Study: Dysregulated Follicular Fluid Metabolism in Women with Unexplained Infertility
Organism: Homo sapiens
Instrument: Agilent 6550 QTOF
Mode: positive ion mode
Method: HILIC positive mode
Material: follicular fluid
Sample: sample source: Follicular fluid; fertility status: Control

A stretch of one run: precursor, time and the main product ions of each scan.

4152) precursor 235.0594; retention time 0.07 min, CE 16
{"mz": [109.1012, 125.0735, 138.9478, 152.1148, 160.1342, 175.0723, 179.1321, 192.1075, 200.0365, 206.0612, 217.0467, 235.0580], "rel_int": [5.19, 1.45, 3.07, 4.98, 7.67, 7.13, 5.28, 8.67, 3.31, 2.11, 4.43, 100.00]}

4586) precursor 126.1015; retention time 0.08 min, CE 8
{"mz": [109.0109, 126.1015], "rel_int": [1.22, 100.00]}

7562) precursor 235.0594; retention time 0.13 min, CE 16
{"mz": [120.0092, 120.0816, 122.9957, 133.0621, 164.0775, 199.0428, 217.0469, 235.0579], "rel_int": [6.56, 3.61, 4.20, 1.66, 5.99, 6.29, 2.17, 100.00]}

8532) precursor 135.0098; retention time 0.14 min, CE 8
{"mz": [104.9988, 105.9948, 107.0168, 109.0109, 117.0517, 118.9927, 119.0120, 119.0363, 135.0093], "rel_int": [13.32, 3.37, 6.13, 3.25, 1.66, 2.34, 2.45, 6.12, 100.00]}

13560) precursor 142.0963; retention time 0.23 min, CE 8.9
{"mz": [100.0750, 101.0690, 101.0810, 113.0329, 113.0994, 115.0149, 124.1089, 127.0838, 140.0751, 142.0962], "rel_int": [5.61, 9.06, 2.65, 16.44, 4.32, 3.08, 9.30, 11.71, 3.83, 100.00]}

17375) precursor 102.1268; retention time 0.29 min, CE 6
{"mz": [101.0700, 102.0542, 102.1263], "rel_int": [5.62, 8.69, 100.00]}

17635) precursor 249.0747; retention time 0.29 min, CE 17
{"mz": [103.0203, 196.9636, 213.1036, 223.9748, 231.0618, 249.0742], "rel_int": [2.80, 21.35, 2.03, 100.00, 2.25, 15.89]}

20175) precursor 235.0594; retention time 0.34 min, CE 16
{"mz": [143.1241, 159.0430, 186.1832, 217.0625, 235.0599], "rel_int": [5.40, 11.76, 7.04, 1.77, 100.00]}

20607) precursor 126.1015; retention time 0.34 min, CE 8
{"mz": [125.0677, 125.0928, 126.0464, 126.0731, 126.1011], "rel_int": [3.47, 3.38, 1.01, 1.14, 100.00]}

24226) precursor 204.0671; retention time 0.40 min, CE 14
{"mz": [102.0535, 103.0202, 103.0931, 116.0891, 131.0144, 132.0149, 141.0352, 148.0472, 148.0869, 158.0608, 159.0459, 160.0451, 186.0586, 204.0674], "rel_int": [7.45, 39.94, 5.75, 6.20, 32.06, 7.76, 17.52, 7.02, 7.33, 7.51, 100.00, 12.34, 5.97, 26.81]}

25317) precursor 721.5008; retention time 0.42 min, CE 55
{"mz": [111.1154, 117.0723, 143.0784, 164.0671, 183.9938, 192.1413, 327.0771, 364.1835, 383.1344, 415.2954, 439.1999, 495.2565, 527.1053, 544.8172], "rel_int": [34.01, 37.50, 39.11, 49.02, 36.18, 58.01, 83.25, 36.99, 92.43, 59.28, 100.00, 61.47, 48.44, 37.08]}

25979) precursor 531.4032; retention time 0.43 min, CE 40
{"mz": [101.0040, 102.0850, 104.9990, 106.0017, 111.0870, 114.1306, 115.0188, 119.0842, 121.0632, 133.0841, 143.0150, 201.1216, 239.0839, 271.1642], "rel_int": [4.89, 5.61, 100.00, 4.70, 4.08, 5.27, 4.54, 7.51, 7.90, 9.16, 6.05, 4.10, 4.43, 3.97]}

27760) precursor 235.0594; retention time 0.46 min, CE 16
{"mz": [100.0786, 160.1323, 165.0993, 199.0336, 217.0420, 235.0586], "rel_int": [3.04, 6.88, 5.24, 5.49, 4.48, 100.00]}

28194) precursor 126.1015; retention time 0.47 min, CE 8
{"mz": [125.0671, 126.0512, 126.1017], "rel_int": [1.59, 1.54, 100.00]}

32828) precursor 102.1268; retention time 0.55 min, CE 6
{"mz": [101.1068, 102.1271, 102.2868], "rel_int": [5.16, 100.00, 1.28]}

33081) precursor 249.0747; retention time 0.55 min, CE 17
{"mz": [113.0664, 143.0733, 196.9634, 223.9744, 231.0897, 249.0736], "rel_int": [2.39, 2.38, 21.89, 100.00, 2.67, 10.24]}

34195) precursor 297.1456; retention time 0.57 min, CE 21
{"mz": [100.0753, 111.0898, 115.0854, 121.0274, 125.0932, 126.0987, 157.0961, 158.0778, 176.0721, 212.0929, 261.1231, 279.1344, 280.1180, 297.1466], "rel_int": [46.92, 41.16, 58.15, 47.41, 47.02, 57.71, 54.49, 48.49, 55.71, 67.97, 63.43, 39.06, 66.21, 100.00]}

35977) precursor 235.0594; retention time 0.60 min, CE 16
{"mz": [102.0912, 116.0704, 143.0783, 165.1009, 166.9794, 217.0471, 218.0451, 218.0648, 235.0589], "rel_int": [11.31, 2.35, 4.71, 9.92, 4.06, 5.02, 7.08, 1.56, 100.00]}

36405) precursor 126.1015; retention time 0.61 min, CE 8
{"mz": [109.0727, 111.0534, 126.1014], "rel_int": [1.75, 1.43, 100.00]}

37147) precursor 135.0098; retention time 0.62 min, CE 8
{"mz": [104.9981, 106.0003, 107.0129, 107.0850, 108.0458, 109.0787, 118.0841, 119.0154, 120.0053, 121.0721, 135.0099], "rel_int": [3.84, 3.27, 1.66, 1.63, 2.41, 2.26, 1.47, 2.98, 1.77, 2.55, 100.00]}

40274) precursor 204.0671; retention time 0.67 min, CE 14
{"mz": [103.0196, 104.0224, 131.0142, 133.0303, 140.1157, 141.0350, 146.9912, 148.0404, 159.0462, 160.0462, 176.0693, 186.0547, 186.1163, 204.0667], "rel_int": [98.54, 6.91, 80.96, 9.44, 12.37, 51.81, 8.13, 9.93, 100.00, 22.36, 14.03, 16.48, 9.28, 58.54]}

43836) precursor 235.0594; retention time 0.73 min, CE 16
{"mz": [112.1014, 141.0348, 153.0961, 159.0462, 178.1361, 193.1049, 235.0584], "rel_int": [0.78, 0.93, 2.75, 4.37, 1.66, 1.45, 100.00]}

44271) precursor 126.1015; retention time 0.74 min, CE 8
{"mz": [111.0897, 126.1017], "rel_int": [1.05, 100.00]}

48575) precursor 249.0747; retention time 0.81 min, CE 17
{"mz": [141.0360, 196.9643, 223.9744, 249.0721], "rel_int": [2.08, 14.93, 100.00, 11.27]}

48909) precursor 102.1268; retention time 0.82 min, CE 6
{"mz": [101.0670, 102.0912, 102.1265], "rel_int": [2.31, 5.70, 100.00]}

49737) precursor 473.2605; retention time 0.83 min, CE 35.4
{"mz": [111.0424, 113.1047, 135.0784, 139.1034, 159.1138, 166.1300, 219.1706, 223.9761, 266.1006, 283.2589, 419.9357, 455.2172, 471.1674, 471.2287], "rel_int": [66.99, 50.15, 50.98, 57.67, 82.96, 63.96, 45.92, 75.59, 100.00, 72.56, 45.73, 48.17, 43.19, 56.84]}

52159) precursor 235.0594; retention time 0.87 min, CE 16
{"mz": [116.0572, 121.0300, 159.0469, 165.1081, 186.1833, 217.0474, 235.0588], "rel_int": [2.11, 2.28, 2.06, 3.21, 14.67, 15.17, 100.00]}

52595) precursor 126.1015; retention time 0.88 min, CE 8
{"mz": [125.0705, 125.1005, 126.0739, 126.1013], "rel_int": [1.10, 0.66, 1.85, 100.00]}

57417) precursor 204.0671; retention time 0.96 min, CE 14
{"mz": [101.0029, 103.0200, 121.0300, 131.0143, 141.0325, 145.0972, 147.0619, 159.0466, 160.0555, 173.0369, 175.0956, 176.0856, 188.1031, 204.0665], "rel_int": [42.90, 71.78, 20.91, 100.00, 26.78, 15.14, 28.91, 68.80, 15.17, 28.44, 28.98, 27.08, 23.28, 67.14]}

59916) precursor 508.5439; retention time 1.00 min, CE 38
{"mz": [117.1084, 119.0839, 152.1879, 166.1614, 256.2615, 257.2683, 270.3159, 280.2618, 284.2922, 285.2947, 312.3204, 326.3412, 506.5251, 508.5418], "rel_int": [3.77, 2.51, 3.15, 2.25, 21.73, 5.35, 2.09, 2.55, 15.80, 2.48, 3.63, 2.72, 4.26, 100.00]}

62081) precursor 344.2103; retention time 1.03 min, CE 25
{"mz": [101.0588, 111.0426, 127.0732, 129.0524, 137.0586, 155.0684, 156.0715, 173.0790, 174.0829, 217.1046, 328.1782, 329.1854, 330.1836, 344.2099], "rel_int": [5.27, 13.12, 2.84, 1.47, 0.89, 30.18, 3.26, 15.06, 1.03, 2.18, 7.40, 4.84, 0.99, 100.00]}

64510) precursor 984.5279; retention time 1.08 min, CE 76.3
{"mz": [123.0859, 175.0953, 195.0592, 262.1279, 310.2758], "rel_int": [60.35, 56.64, 22.62, 15.47, 100.00]}

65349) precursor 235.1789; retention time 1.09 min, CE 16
{"mz": [107.0598, 111.0787, 137.1302, 160.1189, 165.0634, 178.1206, 199.0640, 207.0972, 209.1319, 235.1773], "rel_int": [15.73, 11.71, 8.25, 4.44, 8.48, 13.13, 4.12, 2.97, 5.18, 100.00]}

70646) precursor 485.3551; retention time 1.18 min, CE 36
{"mz": [102.0902, 115.0782, 123.1167, 124.1186, 128.1036, 129.1067, 141.0983, 184.1658, 228.2028, 273.2614, 284.1802, 302.1791, 345.2363, 485.3542], "rel_int": [100.00, 3.29, 22.95, 11.87, 6.41, 3.80, 4.82, 4.42, 3.79, 3.92, 3.15, 5.53, 3.56, 7.93]}

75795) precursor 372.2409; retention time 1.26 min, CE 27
{"mz": [105.0690, 107.0742, 131.0810, 133.0822, 177.1009, 189.1120, 208.1160, 251.1488, 274.2583, 300.1570, 328.1882, 356.2104, 357.2189, 372.2400], "rel_int": [0.92, 0.70, 1.10, 0.68, 0.76, 0.66, 0.96, 1.49, 0.98, 1.77, 0.77, 13.09, 2.66, 100.00]}

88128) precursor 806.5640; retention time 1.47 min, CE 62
{"mz": [104.1040, 121.0645, 124.9980, 146.9805, 147.1181, 166.0586, 184.0723, 185.0725], "rel_int": [7.36, 5.70, 25.24, 23.95, 3.01, 7.48, 100.00, 3.26]}

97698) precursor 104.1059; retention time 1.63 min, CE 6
{"mz": [102.0813, 104.1056], "rel_int": [1.40, 100.00]}

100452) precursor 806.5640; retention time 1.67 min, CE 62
{"mz": [104.1041, 105.0673, 107.0830, 122.1013, 124.9987, 133.0984, 143.0825, 146.9576, 146.9802, 183.1350, 184.0712, 185.0739, 203.1765, 490.2325], "rel_int": [4.66, 7.06, 2.84, 3.02, 17.48, 6.17, 4.41, 3.45, 20.63, 3.60, 100.00, 5.81, 2.57, 3.03]}

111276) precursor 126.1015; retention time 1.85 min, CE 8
{"mz": [109.0763, 126.1012], "rel_int": [2.91, 100.00]}

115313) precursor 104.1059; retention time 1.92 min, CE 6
{"mz": [104.0044, 104.1061, 104.2143], "rel_int": [1.78, 100.00, 1.65]}

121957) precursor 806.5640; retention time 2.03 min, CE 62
{"mz": [105.0691, 109.0989, 123.1155, 124.9976, 125.1068, 146.9787, 166.0586, 184.0718, 185.0772, 185.0926, 186.0735, 240.2477, 313.2690], "rel_int": [5.77, 3.87, 3.08, 20.06, 2.02, 23.51, 4.40, 100.00, 2.99, 3.42, 4.09, 3.57, 2.38]}

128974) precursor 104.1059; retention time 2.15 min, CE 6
{"mz": [104.1054], "rel_int": [100.00]}

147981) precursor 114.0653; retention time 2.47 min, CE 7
{"mz": [113.1069, 114.0649, 114.0868], "rel_int": [14.54, 100.00, 4.60]}

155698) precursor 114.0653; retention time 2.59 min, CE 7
{"mz": [113.1052, 114.0652, 114.1126, 114.1307], "rel_int": [2.05, 100.00, 0.72, 1.63]}

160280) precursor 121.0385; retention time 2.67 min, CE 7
{"mz": [121.0112, 121.0384, 121.0737, 121.0837], "rel_int": [3.83, 100.00, 3.82, 3.91]}

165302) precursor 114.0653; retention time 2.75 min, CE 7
{"mz": [113.1064, 114.0652, 114.1054, 114.1424], "rel_int": [3.96, 100.00, 3.23, 0.67]}

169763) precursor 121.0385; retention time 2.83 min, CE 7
{"mz": [108.0702, 121.0383], "rel_int": [4.34, 100.00]}

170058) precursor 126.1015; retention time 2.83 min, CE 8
{"mz": [125.0690, 125.0932, 126.1013, 126.1324], "rel_int": [4.79, 2.52, 100.00, 0.70]}

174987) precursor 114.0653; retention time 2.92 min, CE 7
{"mz": [113.1057, 114.0382, 114.0653, 114.1089], "rel_int": [2.94, 1.15, 100.00, 2.30]}

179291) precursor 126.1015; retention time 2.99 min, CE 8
{"mz": [107.0598, 109.0730, 126.1015], "rel_int": [0.97, 2.58, 100.00]}

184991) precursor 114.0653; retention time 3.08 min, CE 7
{"mz": [113.1067, 114.0119, 114.0650, 114.0994, 114.1275], "rel_int": [13.59, 0.70, 100.00, 6.93, 6.51]}

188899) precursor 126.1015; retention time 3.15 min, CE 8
{"mz": [109.0728, 126.1014], "rel_int": [2.73, 100.00]}

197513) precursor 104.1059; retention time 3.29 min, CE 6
{"mz": [101.5337, 104.1053], "rel_int": [1.54, 100.00]}

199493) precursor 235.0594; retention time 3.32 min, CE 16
{"mz": [109.0727, 113.0588, 127.0846, 128.0917, 134.1010, 140.0905, 142.1199, 152.1148, 160.1302, 210.0495, 217.0522, 220.1225, 227.1939, 235.0591], "rel_int": [11.13, 12.08, 6.01, 10.70, 7.77, 7.59, 5.83, 7.35, 20.80, 8.24, 9.58, 6.05, 7.41, 100.00]}

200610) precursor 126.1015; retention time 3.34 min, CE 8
{"mz": [110.0204, 126.1017], "rel_int": [0.99, 100.00]}

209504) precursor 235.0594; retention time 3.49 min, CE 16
{"mz": [102.0895, 108.0425, 111.0925, 116.0741, 116.9986, 124.0738, 126.0503, 138.0989, 146.1047, 148.1167, 179.0881, 192.1364, 217.0471, 235.0587], "rel_int": [10.91, 11.53, 4.87, 3.86, 4.57, 4.60, 4.21, 17.27, 6.51, 7.35, 8.87, 6.46, 11.36, 100.00]}

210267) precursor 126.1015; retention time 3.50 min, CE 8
{"mz": [105.0882, 111.0910, 126.1018], "rel_int": [1.60, 2.08, 100.00]}

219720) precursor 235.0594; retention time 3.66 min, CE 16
{"mz": [102.0910, 103.0195, 135.1188, 136.0849, 137.0218, 152.1161, 160.1300, 164.0760, 172.1721, 174.0584, 207.1122, 217.0529, 221.1042, 235.0579], "rel_int": [7.61, 10.49, 3.73, 3.60, 4.07, 5.87, 11.18, 3.44, 5.62, 6.81, 7.68, 4.35, 4.31, 100.00]}

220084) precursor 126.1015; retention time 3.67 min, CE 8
{"mz": [109.0254, 126.1014], "rel_int": [1.51, 100.00]}

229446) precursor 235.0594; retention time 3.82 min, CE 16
{"mz": [102.0884, 142.1201, 147.0259, 151.1284, 154.0236, 159.0438, 159.1583, 160.1327, 189.0265, 191.0855, 217.0471, 218.0525, 220.0849, 235.0589], "rel_int": [4.83, 6.37, 21.11, 3.75, 6.41, 6.02, 5.34, 13.49, 4.52, 3.15, 5.02, 2.93, 3.96, 100.00]}

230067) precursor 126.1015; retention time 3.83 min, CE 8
{"mz": [125.0711, 125.0925, 126.0620, 126.1013], "rel_int": [2.60, 0.98, 1.29, 100.00]}

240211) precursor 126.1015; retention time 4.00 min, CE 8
{"mz": [109.0398, 126.1014], "rel_int": [0.52, 100.00]}

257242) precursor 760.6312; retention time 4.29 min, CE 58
{"mz": [104.1052, 124.9984, 184.0717, 185.0741], "rel_int": [2.60, 15.19, 100.00, 3.67]}

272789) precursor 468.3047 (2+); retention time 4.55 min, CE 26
{"mz": [104.1058, 113.1033, 124.9987, 130.1315, 131.1288, 135.0099, 141.1004, 169.0959, 170.1276, 184.0712, 285.2376, 449.2855, 466.3185, 468.3034], "rel_int": [31.32, 4.87, 3.50, 4.21, 2.84, 3.04, 2.74, 3.31, 3.63, 100.00, 2.84, 3.27, 3.60, 6.94]}

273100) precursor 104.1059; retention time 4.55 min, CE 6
{"mz": [104.1061], "rel_int": [100.00]}

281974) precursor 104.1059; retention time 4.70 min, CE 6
{"mz": [104.0816, 104.1048, 104.5914], "rel_int": [3.03, 100.00, 1.59]}

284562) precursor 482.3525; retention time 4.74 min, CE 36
{"mz": [104.1058, 105.1093, 113.1056, 115.0860, 124.9982, 166.0605, 184.0712, 185.0756, 238.1049], "rel_int": [100.00, 2.57, 2.49, 2.38, 13.95, 6.66, 37.21, 2.64, 3.31]}

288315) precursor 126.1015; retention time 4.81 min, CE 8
{"mz": [125.0671, 125.1020, 126.0698, 126.1011], "rel_int": [1.44, 0.98, 0.59, 100.00]}

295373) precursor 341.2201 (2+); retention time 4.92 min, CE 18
{"mz": [100.0755, 104.1166, 113.1061, 115.0859, 127.0852, 130.1317, 141.0992, 143.0786, 158.1269, 202.0855, 238.1082, 238.2008, 331.7269, 341.2191], "rel_int": [14.29, 18.54, 46.70, 18.64, 17.18, 80.32, 18.03, 10.14, 10.53, 14.43, 38.62, 10.30, 13.33, 100.00]}

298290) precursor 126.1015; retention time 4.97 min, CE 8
{"mz": [125.1060, 126.0536, 126.1016], "rel_int": [3.99, 2.92, 100.00]}

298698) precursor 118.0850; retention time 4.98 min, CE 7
{"mz": [118.0850], "rel_int": [100.00]}

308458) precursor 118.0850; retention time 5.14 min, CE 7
{"mz": [118.0854, 118.1266, 118.1457], "rel_int": [100.00, 2.46, 1.67]}

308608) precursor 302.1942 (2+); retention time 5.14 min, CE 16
{"mz": [102.0904, 103.0925, 113.1036, 123.1153, 124.1195, 128.1076, 143.0791, 170.1105, 184.1645, 190.1482, 284.2036, 284.2541, 285.2346, 302.1945], "rel_int": [100.00, 2.74, 3.48, 22.72, 2.04, 5.28, 3.27, 2.05, 2.98, 2.05, 3.06, 2.38, 2.65, 73.93]}

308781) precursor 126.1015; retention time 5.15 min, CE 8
{"mz": [124.0835, 126.1015], "rel_int": [1.69, 100.00]}

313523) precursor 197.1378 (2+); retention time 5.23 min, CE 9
{"mz": [114.1015, 125.0940, 126.1013, 127.0873, 127.1005, 129.1005, 139.1071, 154.0970, 161.1228, 178.0808, 179.1278, 197.1375, 199.1528, 309.2380], "rel_int": [4.16, 6.99, 17.40, 3.65, 1.80, 1.82, 2.20, 2.76, 2.24, 2.62, 6.16, 100.00, 15.67, 2.84]}

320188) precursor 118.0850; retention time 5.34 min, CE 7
{"mz": [118.0851, 118.1438], "rel_int": [100.00, 0.94]}

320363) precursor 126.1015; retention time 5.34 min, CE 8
{"mz": [125.0925, 126.0660, 126.1013, 126.5983], "rel_int": [1.93, 1.64, 100.00, 1.67]}

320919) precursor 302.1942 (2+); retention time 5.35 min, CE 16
{"mz": [102.0900, 113.1071, 115.0834, 123.1162, 130.1334, 140.1161, 143.0796, 155.1500, 157.1435, 202.1016, 283.8523, 284.2070, 300.2831, 302.1937], "rel_int": [100.00, 4.44, 4.47, 42.60, 6.04, 8.81, 9.64, 3.16, 3.12, 3.17, 3.44, 4.61, 4.30, 64.89]}

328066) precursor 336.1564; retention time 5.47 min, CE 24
{"mz": [100.0739, 113.1066, 115.0848, 127.0848, 128.0682, 135.0125, 143.0788, 202.0882, 229.0995, 238.1088, 265.1193, 266.1191, 318.1393, 336.1557], "rel_int": [5.02, 14.40, 4.66, 4.14, 4.51, 7.60, 5.61, 5.20, 7.82, 5.99, 55.42, 5.12, 3.81, 100.00]}

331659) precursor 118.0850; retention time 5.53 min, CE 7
{"mz": [116.9953, 118.0845, 118.1243, 118.1394], "rel_int": [1.55, 100.00, 0.79, 0.86]}

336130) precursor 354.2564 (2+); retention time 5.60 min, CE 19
{"mz": [130.1322, 156.1445, 261.1834, 289.1809, 303.7267, 307.1776, 308.2125, 316.1669, 336.2460, 352.1800, 352.1978, 352.2396, 352.2769, 354.2559], "rel_int": [4.70, 2.62, 3.09, 2.75, 3.75, 2.22, 3.49, 2.47, 7.21, 4.21, 3.92, 5.37, 8.03, 100.00]}

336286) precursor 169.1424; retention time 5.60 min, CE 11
{"mz": [125.0945, 125.1065, 126.0987, 127.1047, 139.1039, 141.0954, 141.1354, 142.0954, 150.0858, 169.1403], "rel_int": [7.94, 3.26, 6.67, 1.96, 5.47, 2.28, 3.59, 2.19, 2.36, 100.00]}

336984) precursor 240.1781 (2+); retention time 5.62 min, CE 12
{"mz": [113.1076, 115.0859, 140.1152, 154.0642, 154.0946, 158.1243, 165.1358, 222.1422, 222.1675, 223.1686, 240.1777, 242.1252, 242.1960, 242.2769], "rel_int": [2.29, 1.24, 1.44, 1.20, 1.61, 1.57, 1.66, 1.44, 2.77, 1.58, 100.00, 2.57, 7.65, 2.43]}

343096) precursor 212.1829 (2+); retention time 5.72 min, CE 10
{"mz": [125.0928, 126.1010, 127.0848, 130.1323, 141.0981, 142.0960, 155.0761, 176.0727, 183.1307, 212.1824, 214.1527, 214.1988, 220.6908, 297.2551], "rel_int": [1.48, 8.12, 1.93, 2.79, 2.20, 3.43, 2.38, 3.69, 1.53, 100.00, 1.95, 2.30, 2.05, 1.70]}

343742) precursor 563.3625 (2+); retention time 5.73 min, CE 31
{"mz": [113.1068, 115.0857, 130.1316, 238.1100, 393.0743, 494.2970, 527.3445, 545.3513, 554.8282, 561.3107, 561.3450, 561.3884, 561.4852, 563.3616], "rel_int": [3.19, 4.09, 9.24, 3.14, 3.04, 2.62, 5.80, 8.29, 3.30, 5.80, 10.25, 4.64, 2.71, 100.00]}

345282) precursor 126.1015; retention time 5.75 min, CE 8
{"mz": [113.1068, 126.1015], "rel_int": [1.89, 100.00]}

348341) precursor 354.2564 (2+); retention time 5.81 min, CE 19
{"mz": [113.1063, 115.0875, 141.1009, 143.0791, 183.1586, 252.2162, 303.2054, 336.2448, 337.2448, 344.2086, 352.1702, 352.2394, 352.2766, 354.2564], "rel_int": [10.83, 2.69, 3.67, 4.76, 2.36, 2.81, 2.54, 9.47, 2.81, 2.94, 3.99, 2.63, 7.19, 100.00]}

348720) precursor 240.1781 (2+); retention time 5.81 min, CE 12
{"mz": [100.1101, 113.1071, 115.0852, 125.0911, 127.0851, 133.0824, 157.0597, 164.9266, 176.1247, 221.0193, 222.1668, 223.1916, 240.1780, 242.1956], "rel_int": [3.56, 4.02, 3.22, 3.35, 3.22, 2.31, 1.64, 3.55, 2.70, 3.64, 4.33, 1.81, 100.00, 11.20]}

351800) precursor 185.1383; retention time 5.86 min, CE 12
{"mz": [113.1029, 114.0606, 114.1005, 115.0847, 119.0605, 124.0849, 126.1020, 127.0849, 130.1297, 136.1125, 142.0959, 143.1366, 168.1471, 185.1382], "rel_int": [4.94, 2.26, 45.97, 4.40, 2.64, 1.81, 1.77, 3.17, 1.89, 3.05, 25.27, 2.52, 3.36, 100.00]}

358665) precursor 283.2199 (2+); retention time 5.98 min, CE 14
{"mz": [113.1046, 115.0850, 126.1014, 127.0847, 128.0685, 152.1190, 176.0713, 219.1146, 238.1118, 247.1080, 265.1242, 265.2054, 266.1042, 283.2199], "rel_int": [4.85, 3.74, 5.62, 4.13, 4.30, 3.17, 5.52, 3.21, 4.92, 8.94, 3.35, 3.96, 5.10, 100.00]}

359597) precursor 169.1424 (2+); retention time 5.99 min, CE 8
{"mz": [100.1099, 110.0744, 111.0891, 125.0919, 126.1009, 127.0853, 139.0813, 150.0984, 152.1161, 153.1202, 169.1427, 171.1594, 182.1233, 232.1820], "rel_int": [2.41, 2.78, 1.98, 13.50, 3.00, 2.90, 2.03, 2.75, 1.68, 4.53, 100.00, 11.33, 2.41, 1.99]}
